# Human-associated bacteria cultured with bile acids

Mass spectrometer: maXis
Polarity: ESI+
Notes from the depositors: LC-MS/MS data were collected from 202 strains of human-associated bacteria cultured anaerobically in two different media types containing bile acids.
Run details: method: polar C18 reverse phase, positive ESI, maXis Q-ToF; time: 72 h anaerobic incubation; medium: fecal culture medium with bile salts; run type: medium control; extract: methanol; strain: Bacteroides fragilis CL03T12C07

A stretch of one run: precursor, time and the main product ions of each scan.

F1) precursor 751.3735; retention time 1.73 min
x=123.115 y=8.81; x=127.089 y=11.68; x=159.080 y=9.91; x=226.117 y=9.25; x=244.169 y=14.10; x=268.083 y=11.90; x=313.040 y=9.69; x=362.079 y=9.91; x=413.123 y=8.81; x=414.069 y=8.81; x=441.006 y=10.57; x=481.248 y=9.25; x=502.994 y=10.35; x=511.148 y=13.66; x=513.087 y=11.01; x=542.117 y=11.23; x=564.978 y=9.69; x=581.427 y=16.30; x=601.932 y=10.13; x=672.831 y=11.68; x=744.226 y=9.03; x=751.372 y=100.00

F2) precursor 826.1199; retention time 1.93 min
x=146.068 y=3.01; x=188.071 y=30.81; x=189.080 y=3.21; x=205.096 y=14.81; x=206.097 y=3.01; x=280.121 y=3.82; x=281.126 y=4.49; x=360.978 y=3.35; x=434.677 y=3.21; x=457.065 y=3.21; x=464.742 y=4.82; x=471.211 y=3.08; x=489.592 y=3.62; x=519.176 y=3.68; x=550.471 y=3.48; x=598.615 y=3.35; x=622.029 y=100.00; x=623.027 y=15.87; x=681.110 y=3.01

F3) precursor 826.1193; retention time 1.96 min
x=188.070 y=56.79; x=189.073 y=12.88; x=205.098 y=10.94; x=243.120 y=3.34; x=430.199 y=3.28; x=514.042 y=3.52; x=600.574 y=3.04; x=621.962 y=4.01; x=622.026 y=100.00; x=623.030 y=18.84; x=624.024 y=4.62; x=644.006 y=3.28; x=696.796 y=3.40

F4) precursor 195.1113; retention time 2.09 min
x=82.943 y=8.44; x=83.977 y=12.14; x=92.048 y=9.26; x=98.062 y=64.60; x=107.051 y=75.54; x=128.049 y=6.59; x=131.059 y=8.23; x=134.959 y=7.20; x=135.045 y=100.00; x=153.084 y=6.99; x=154.035 y=7.20; x=157.024 y=8.64; x=162.102 y=6.17; x=170.978 y=9.88

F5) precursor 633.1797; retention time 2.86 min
x=86.095 y=3.10; x=120.080 y=1.69; x=153.019 y=2.03; x=155.083 y=2.29; x=177.053 y=1.86; x=182.999 y=2.12; x=269.033 y=1.94; x=284.121 y=2.82; x=303.088 y=9.47; x=325.069 y=5.15; x=331.100 y=15.70; x=337.053 y=1.97; x=377.054 y=2.53; x=395.060 y=2.01; x=476.119 y=1.97; x=483.106 y=6.48; x=484.110 y=2.29; x=487.111 y=3.30; x=503.085 y=3.14; x=528.274 y=1.78; x=631.164 y=3.39; x=633.179 y=100.00

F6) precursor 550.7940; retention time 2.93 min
x=84.079 y=19.80; x=86.096 y=25.73; x=136.080 y=24.76; x=155.078 y=13.66; x=183.150 y=18.81; x=198.123 y=14.65; x=217.134 y=24.76; x=230.116 y=100.00; x=231.126 y=22.57; x=263.141 y=13.27; x=322.185 y=14.06; x=337.219 y=19.60; x=338.224 y=18.21; x=339.186 y=15.65; x=355.160 y=23.56; x=365.223 y=13.87; x=388.751 y=12.48; x=389.273 y=13.27; x=411.230 y=17.03; x=490.959 y=13.46; x=519.321 y=18.42; x=547.297 y=14.26

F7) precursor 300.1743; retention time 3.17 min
x=113.037 y=9.60; x=119.082 y=8.90; x=123.960 y=12.41; x=130.066 y=100.00; x=131.067 y=13.82; x=144.041 y=7.97; x=152.112 y=15.45; x=171.013 y=7.97; x=192.068 y=12.65; x=198.011 y=8.90; x=201.924 y=7.73; x=221.126 y=12.18; x=223.126 y=12.18; x=228.859 y=8.43; x=231.951 y=11.24; x=235.956 y=8.43; x=236.902 y=11.47; x=245.896 y=11.24; x=255.151 y=16.39; x=271.901 y=12.65; x=281.081 y=7.73; x=281.157 y=13.59

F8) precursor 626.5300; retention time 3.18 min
x=86.096 y=3.66; x=229.943 y=3.43; x=289.948 y=3.88; x=290.928 y=3.88; x=291.936 y=3.88; x=308.202 y=3.20; x=331.953 y=4.00; x=371.967 y=3.43; x=393.976 y=6.34; x=394.975 y=3.54; x=414.986 y=4.97; x=429.918 y=4.91; x=456.988 y=6.05; x=477.003 y=3.66; x=478.001 y=6.00; x=478.991 y=4.57; x=540.003 y=7.65; x=541.008 y=20.85; x=559.013 y=9.02; x=622.047 y=3.54; x=623.032 y=100.00; x=624.026 y=25.02

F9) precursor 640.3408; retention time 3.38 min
x=111.058 y=8.32; x=137.078 y=6.60; x=217.131 y=8.32; x=231.124 y=7.17; x=245.139 y=7.60; x=256.138 y=7.46; x=329.135 y=6.88; x=333.063 y=100.00; x=334.057 y=10.04; x=342.268 y=6.46; x=375.704 y=6.60; x=379.075 y=8.47; x=385.729 y=9.61; x=397.083 y=7.03; x=406.042 y=8.75; x=445.231 y=7.89; x=512.604 y=8.61; x=513.181 y=7.03; x=544.297 y=8.47; x=559.311 y=7.46; x=560.702 y=7.32; x=638.821 y=9.33

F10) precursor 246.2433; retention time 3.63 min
x=84.961 y=7.18; x=85.107 y=7.32; x=88.075 y=13.90; x=89.079 y=6.28; x=102.094 y=13.45; x=106.088 y=19.43; x=107.098 y=8.07; x=133.019 y=7.18; x=141.066 y=5.83; x=148.003 y=7.62; x=173.040 y=5.83; x=185.925 y=6.58; x=197.095 y=7.48; x=201.039 y=7.18; x=212.070 y=7.92; x=212.961 y=10.46; x=212.990 y=6.13; x=213.074 y=6.13; x=215.042 y=6.73; x=228.053 y=14.65; x=228.236 y=27.66; x=246.245 y=100.00

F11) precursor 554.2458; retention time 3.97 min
x=136.064 y=1.51; x=156.079 y=1.61; x=172.063 y=1.44; x=183.088 y=2.00; x=195.117 y=1.74; x=293.141 y=1.48; x=298.169 y=1.84; x=303.900 y=1.84; x=357.203 y=1.41; x=374.940 y=1.94; x=395.268 y=1.44; x=427.683 y=2.36; x=442.268 y=1.54; x=494.229 y=1.58; x=500.207 y=2.73; x=511.209 y=1.48; x=518.232 y=3.22; x=519.237 y=1.77; x=523.876 y=1.81; x=536.241 y=19.90; x=537.239 y=3.97; x=554.245 y=100.00

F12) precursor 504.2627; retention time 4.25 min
x=120.079 y=6.45; x=224.940 y=5.30; x=224.965 y=5.30; x=250.937 y=4.58; x=260.062 y=6.73; x=306.957 y=5.59; x=333.204 y=4.30; x=376.147 y=4.44; x=385.133 y=5.87; x=400.811 y=4.87; x=412.991 y=4.58; x=416.085 y=5.30; x=424.254 y=7.31; x=432.815 y=4.87; x=440.881 y=3.30; x=455.213 y=4.58; x=461.273 y=4.01; x=468.245 y=8.74; x=476.268 y=5.87; x=486.265 y=16.76; x=487.258 y=3.73; x=504.263 y=100.00
